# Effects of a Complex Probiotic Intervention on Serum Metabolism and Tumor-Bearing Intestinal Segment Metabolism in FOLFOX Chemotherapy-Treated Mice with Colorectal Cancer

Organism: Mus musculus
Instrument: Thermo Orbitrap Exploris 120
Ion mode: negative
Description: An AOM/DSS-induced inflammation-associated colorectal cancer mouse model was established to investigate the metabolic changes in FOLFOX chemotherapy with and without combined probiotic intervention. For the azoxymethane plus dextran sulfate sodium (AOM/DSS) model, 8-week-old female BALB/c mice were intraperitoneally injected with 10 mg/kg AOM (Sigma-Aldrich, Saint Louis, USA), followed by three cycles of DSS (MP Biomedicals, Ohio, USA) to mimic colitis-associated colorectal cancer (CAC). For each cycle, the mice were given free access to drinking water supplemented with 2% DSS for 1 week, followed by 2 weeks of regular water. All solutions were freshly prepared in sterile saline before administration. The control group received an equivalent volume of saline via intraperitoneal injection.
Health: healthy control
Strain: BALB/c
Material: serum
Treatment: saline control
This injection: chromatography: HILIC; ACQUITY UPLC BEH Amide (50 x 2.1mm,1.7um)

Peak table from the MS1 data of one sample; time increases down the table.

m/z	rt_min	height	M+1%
125.024	1.01	2.2e5	-
145.050	1.01	2.0e5	-
227.052	1.01	1.3e5	-
109.040	1.01	1.1e5	-
234.975	1.01	9.0e4	-
262.092	1.01	8.9e4	-
302.042	1.01	8.1e4	-
113.029	1.01	6.2e4	-
295.102	1.03	4.0e5	-
286.068	1.03	2.0e5	-
199.021	1.03	1.0e5	-
541.263	1.03	8.9e4	-
242.021	1.03	8.9e4	-
231.978	1.03	8.7e4	-
380.087	1.03	7.8e4	-
380.173	1.03	7.7e4	-
319.227	1.03	7.4e4	-
254.220	1.03	6.1e4	-
236.991	1.03	6.0e4	-
217.002	1.04	1.5e6	-
156.990	1.04	1.2e6	5
235.973	1.04	3.6e5	-
194.045	1.04	2.6e5	-
223.019	1.04	1.5e5	-
270.064	1.04	1.3e5	-
254.062	1.04	1.1e5	-
191.082	1.04	1.1e5	-
364.220	1.04	1.0e5	-
199.058	1.04	9.8e4	-
310.113	1.04	9.2e4	-
857.673	1.04	6.8e4	-
135.045	1.04	6.1e4	-
218.092	1.04	6.0e4	-
203.022	1.04	5.6e4	-
168.033	1.05	5.9e5	-
242.069	1.05	4.2e5	-
313.237	1.05	2.8e5	-
143.991	1.05	1.6e5	-
593.271	1.05	1.6e5	-
193.050	1.05	1.3e5	-
232.924	1.05	1.1e5	-
162.055	1.05	1.1e5	-
259.042	1.05	1.1e5	-
365.267	1.05	9.5e4	-
127.051	1.05	9.5e4	-
174.992	1.05	9.3e4	-
926.608	1.05	9.0e4	-
245.043	1.05	8.5e4	-
392.288	1.05	6.7e4	-
481.311	1.05	5.5e4	-
137.035	1.06	2.7e5	-
177.022	1.06	1.2e5	-
191.001	1.06	1.0e5	-
250.967	1.06	1.0e5	-
153.016	1.06	1.0e5	-
116.071	1.06	8.8e4	-
102.027	1.06	7.8e4	-
103.003	1.06	6.4e4	-
852.538	1.06	5.4e4	-
219.977	1.06	4.9e4	-
146.965	1.07	1.2e6	-
478.292	1.07	1.8e5	-
253.071	1.07	1.5e5	-
361.235	1.07	9.8e4	-
363.251	1.07	9.4e4	-
76.970	1.07	7.9e4	-
287.185	1.07	7.4e4	-
112.999	1.07	6.9e4	-
144.030	1.07	6.9e4	-
324.073	1.07	6.9e4	-
327.092	1.08	5.1e5	-
555.316	1.08	4.4e5	32
459.271	1.08	1.4e5	-
165.055	1.08	1.3e5	-
218.006	1.08	1.1e5	-
873.700	1.08	1.0e5	-
269.211	1.08	6.5e4	-
283.255	1.08	5.6e4	-
377.268	1.09	1.0e6	28
299.097	1.09	6.8e5	-
527.321	1.09	3.9e5	27
405.284	1.09	2.8e5	23
865.640	1.09	2.3e5	68
212.040	1.09	2.1e5	-
433.315	1.09	1.9e5	-
539.248	1.09	1.9e5	-
431.300	1.09	1.7e5	-
511.254	1.09	1.5e5	-
429.284	1.09	1.5e5	-
867.656	1.09	1.4e5	-
354.118	1.09	1.3e5	-
239.076	1.09	1.3e5	-
167.034	1.09	1.2e5	-
870.620	1.09	1.1e5	-
341.268	1.09	1.1e5	-
863.625	1.09	1.1e5	59
541.336	1.09	1.0e5	-
72.017	1.09	8.5e4	-
232.975	1.09	7.1e4	-
116.035	1.09	6.9e4	-
331.077	1.10	3.4e5	-
163.061	1.10	2.6e5	-
476.277	1.10	1.8e5	-
135.066	1.10	1.2e5	-
325.064	1.12	4.4e5	-
236.092	1.12	3.6e5	-
116.972	1.12	3.5e5	-
125.900	1.12	2.3e5	-
301.020	1.12	2.3e5	-
223.081	1.12	1.7e5	-
118.969	1.12	1.3e5	-
132.946	1.12	1.3e5	-
143.071	1.12	1.3e5	-
186.113	1.12	1.2e5	-
898.539	1.12	1.1e5	-
316.993	1.12	1.1e5	-
337.118	1.12	9.7e4	-
188.034	1.12	9.6e4	-
554.259	1.12	8.9e4	-
465.357	1.12	8.1e4	-
786.506	1.12	6.1e4	-
775.545	1.12	5.7e4	-
361.201	1.13	1.5e6	24
119.946	1.13	1.1e6	-
303.082	1.13	5.4e5	-
111.019	1.13	5.1e5	-
121.944	1.13	3.8e5	-
424.196	1.13	3.8e5	23
209.948	1.13	3.4e5	-
135.920	1.13	3.3e5	-
198.017	1.13	2.1e5	-
605.269	1.13	2.0e5	-
211.001	1.13	1.4e5	-
192.958	1.13	1.3e5	-
201.016	1.13	1.2e5	-
137.918	1.13	1.1e5	-
237.123	1.13	1.1e5	-
277.058	1.13	1.0e5	-
367.044	1.13	1.0e5	-
134.047	1.13	1.0e5	-
339.253	1.13	9.0e4	-
508.339	1.13	8.5e4	-
432.223	1.13	7.0e4	-
870.555	1.13	6.9e4	-
226.996	1.14	1.6e6	9
226.011	1.14	8.6e5	7
183.006	1.14	6.8e5	-
123.902	1.14	5.3e5	-
208.985	1.14	4.8e5	-
200.056	1.14	3.5e5	-
452.277	1.14	3.1e5	24
135.894	1.14	2.4e5	-
300.748	1.14	2.2e5	-
168.857	1.14	2.2e5	-
229.011	1.14	2.2e5	-
166.860	1.14	2.2e5	-
259.021	1.14	2.2e5	-
150.886	1.14	2.1e5	-
170.022	1.14	1.8e5	-
210.982	1.14	1.8e5	-
152.883	1.14	1.8e5	-
369.059	1.14	1.8e5	-
284.774	1.14	1.5e5	-
370.231	1.14	1.4e5	-
302.745	1.14	1.4e5	-
316.722	1.14	1.4e5	-
878.518	1.14	1.3e5	-
110.024	1.14	1.3e5	-
171.888	1.14	1.2e5	-
298.751	1.14	1.2e5	-
407.201	1.14	1.1e5	-
852.490	1.14	1.1e5	-
224.818	1.14	1.0e5	-
171.041	1.14	9.4e4	-
200.014	1.14	9.1e4	-
491.372	1.14	9.0e4	-
398.103	1.14	8.9e4	-
242.789	1.14	8.8e4	-
248.972	1.14	8.5e4	-
440.177	1.14	8.1e4	-
804.589	1.14	8.0e4	-
299.185	1.14	7.9e4	-
210.016	1.14	7.7e4	-
255.991	1.14	7.6e4	-
134.894	1.15	1.6e6	-
792.529	1.15	1.6e6	47
820.560	1.15	1.4e6	52
199.037	1.15	1.0e6	-
413.245	1.15	8.0e5	32
794.538	1.15	7.5e5	44
231.027	1.15	6.0e5	-
227.043	1.15	5.5e5	-
844.559	1.15	4.5e5	-
222.026	1.15	4.4e5	-
816.529	1.15	4.4e5	47
212.032	1.15	3.2e5	-
201.034	1.15	3.2e5	-
405.204	1.15	3.0e5	-
427.261	1.15	2.9e5	-
818.540	1.15	2.6e5	-
397.177	1.15	2.4e5	-
840.530	1.15	2.3e5	50
229.040	1.15	1.7e5	-
233.024	1.15	1.7e5	-
768.528	1.15	1.6e5	41
850.486	1.15	1.5e5	-
182.834	1.15	1.4e5	-
737.535	1.15	1.3e5	-
371.103	1.15	1.2e5	-
329.151	1.15	1.2e5	-
160.024	1.15	1.2e5	-
166.835	1.15	9.7e4	-
155.011	1.15	9.5e4	-
868.556	1.15	9.4e4	-
127.897	1.15	9.1e4	-
182.003	1.15	8.7e4	-
868.464	1.15	8.6e4	-
867.609	1.15	8.4e4	-
128.892	1.15	7.7e4	-
305.008	1.15	7.5e4	-
552.308	1.15	6.7e4	-
110.899	1.16	1.7e6	-
307.083	1.16	3.8e5	-
335.078	1.16	2.6e5	-
112.895	1.16	2.4e5	-
146.866	1.16	2.4e5	-
144.869	1.16	2.3e5	-
241.011	1.16	2.1e5	-
162.842	1.16	1.9e5	-
164.839	1.16	1.8e5	-
182.929	1.16	1.4e5	-
193.038	1.16	1.4e5	-
167.833	1.16	1.3e5	-
169.833	1.16	1.0e5	-
347.083	1.16	1.0e5	-
391.069	1.16	9.3e4	-
214.029	1.16	8.5e4	-
833.628	1.16	7.3e4	-
253.018	1.17	3.5e5	-
148.863	1.17	8.0e4	-
245.077	1.22	4.4e5	-
641.662	1.22	1.9e5	-
1019.002	1.22	1.3e5	-
198.954	1.22	1.3e5	-
1020.991	1.22	8.9e4	-
308.073	1.23	4.2e5	-
498.324	1.23	3.0e5	-
925.675	1.23	2.3e5	-
834.009	1.23	2.1e5	-
678.328	1.23	1.8e5	-
516.656	1.23	1.8e5	-
642.993	1.23	1.7e5	-
354.984	1.23	1.6e5	-
97.965	1.23	1.6e5	-
819.004	1.23	1.5e5	-
553.989	1.23	1.5e5	-
246.980	1.23	1.4e5	-
604.995	1.23	1.4e5	-
941.014	1.23	1.4e5	-
208.934	1.23	1.3e5	-
799.339	1.23	1.3e5	-
839.661	1.23	1.3e5	-
692.002	1.23	1.3e5	-
427.652	1.23	1.3e5	-
781.006	1.23	1.2e5	-
490.488	1.23	1.2e5	-
383.483	1.23	1.1e5	-
250.975	1.23	1.1e5	-
331.478	1.23	1.1e5	-
847.348	1.23	1.1e5	-
407.988	1.23	1.1e5	-
696.325	1.23	1.0e5	-
848.011	1.23	1.0e5	-
951.019	1.23	9.3e4	-
953.019	1.23	9.0e4	-
842.980	1.23	8.4e4	-
1014.346	1.23	8.4e4	-
836.673	1.24	7.8e5	20
979.344	1.24	4.5e5	-
872.675	1.24	4.0e5	-
697.328	1.24	3.1e5	-
801.337	1.24	3.1e5	-
1015.010	1.24	2.4e5	-
782.337	1.24	2.3e5	-
659.329	1.24	2.2e5	-
871.341	1.24	2.2e5	-
500.321	1.24	2.2e5	-
517.322	1.24	2.0e5	-
355.983	1.24	1.9e5	-
464.985	1.24	1.8e5	-
551.326	1.24	1.8e5	-
979.676	1.24	1.6e5	-
676.331	1.24	1.6e5	-
1024.022	1.24	1.5e5	-
150.025	1.24	1.5e5	-
303.979	1.24	1.4e5	-
500.986	1.24	1.3e5	-
428.318	1.24	1.3e5	-
767.998	1.24	1.2e5	-
1049.683	1.24	1.2e5	-
461.990	1.24	1.2e5	-
764.669	1.24	1.1e5	-
846.015	1.24	1.1e5	-
625.325	1.24	1.1e5	-
357.980	1.24	1.0e5	-
764.004	1.24	9.8e4	-
694.997	1.24	9.6e4	-
382.484	1.24	9.3e4	-
142.972	1.25	1.2e6	-
836.006	1.25	7.7e5	-
837.337	1.25	7.5e5	-
1016.011	1.25	4.9e5	-
783.003	1.25	4.1e5	-
148.028	1.25	3.9e5	-
873.338	1.25	3.4e5	31
785.666	1.25	2.6e5	-
835.008	1.25	2.3e5	161
515.991	1.25	2.2e5	-
640.330	1.25	2.1e5	-
553.324	1.25	2.0e5	-
803.999	1.25	1.9e5	-
677.663	1.25	1.8e5	-
659.995	1.25	1.8e5	-
870.675	1.25	1.8e5	-
301.981	1.25	1.7e5	-
605.661	1.25	1.6e5	-
496.992	1.25	1.6e5	-
587.993	1.25	1.5e5	-
948.249	1.25	1.5e5	-
248.979	1.25	1.4e5	-
841.997	1.25	1.4e5	-
840.327	1.25	1.4e5	209
836.338	1.25	1.3e5	-
804.665	1.25	1.1e5	-
106.922	1.25	1.1e5	-
112.051	1.25	1.1e5	-
460.991	1.25	1.1e5	-
657.333	1.25	1.1e5	-
963.009	1.25	9.7e4	-
695.330	1.26	5.7e5	-
132.867	1.26	3.6e5	-
134.865	1.26	2.6e5	-
330.480	1.26	2.2e5	-
929.005	1.26	2.1e5	-
1012.684	1.26	2.0e5	-
409.985	1.26	1.9e5	-
1016.342	1.26	1.8e5	-
1019.339	1.26	1.8e5	-
356.981	1.26	1.7e5	-
606.992	1.26	1.6e5	-
623.328	1.26	1.6e5	-
515.325	1.26	1.5e5	-
781.672	1.26	1.5e5	-
765.336	1.26	1.4e5	-
982.336	1.26	1.3e5	-
926.010	1.26	1.2e5	-
873.005	1.26	1.2e5	-
818.339	1.26	1.2e5	-
463.986	1.26	1.2e5	-
698.659	1.26	1.2e5	-
136.863	1.26	1.2e5	-
1078.264	1.26	1.1e5	-
978.344	1.26	1.0e5	-
481.322	1.26	9.9e4	-
873.667	1.26	9.8e4	-
621.998	1.26	9.5e4	-
327.484	1.26	9.4e4	-
929.671	1.26	8.4e4	-
945.341	1.27	2.2e5	-
497.658	1.27	2.0e5	-
821.001	1.27	1.5e5	-
675.666	1.27	1.1e5	-
1034.011	1.27	1.1e5	-
1034.676	1.27	1.0e5	-
875.668	1.27	8.7e4	-
947.749	1.28	1.4e5	-
1054.338	1.28	1.3e5	-
1017.673	1.28	1.3e5	-
1033.344	1.28	1.2e5	-
902.260	1.28	1.1e5	-
257.077	1.29	3.5e5	-
730.499	1.29	2.4e5	-
925.011	1.29	2.1e5	-
800.005	1.29	1.8e5	-
639.664	1.29	1.1e5	-
643.659	1.29	1.0e5	-
1079.262	1.29	9.4e4	-
293.054	1.30	2.1e5	-
292.069	1.30	1.5e5	-
837.258	1.30	1.2e5	-
157.027	1.30	1.2e5	-
1118.266	1.30	8.7e4	-
323.089	1.32	1.4e5	-
514.283	1.32	1.3e5	-
678.994	1.32	9.7e4	-
902.758	1.33	1.4e5	-
588.659	1.33	1.4e5	-
1018.339	1.33	1.3e5	-
979.011	1.33	1.2e5	-
870.009	1.33	1.1e5	-
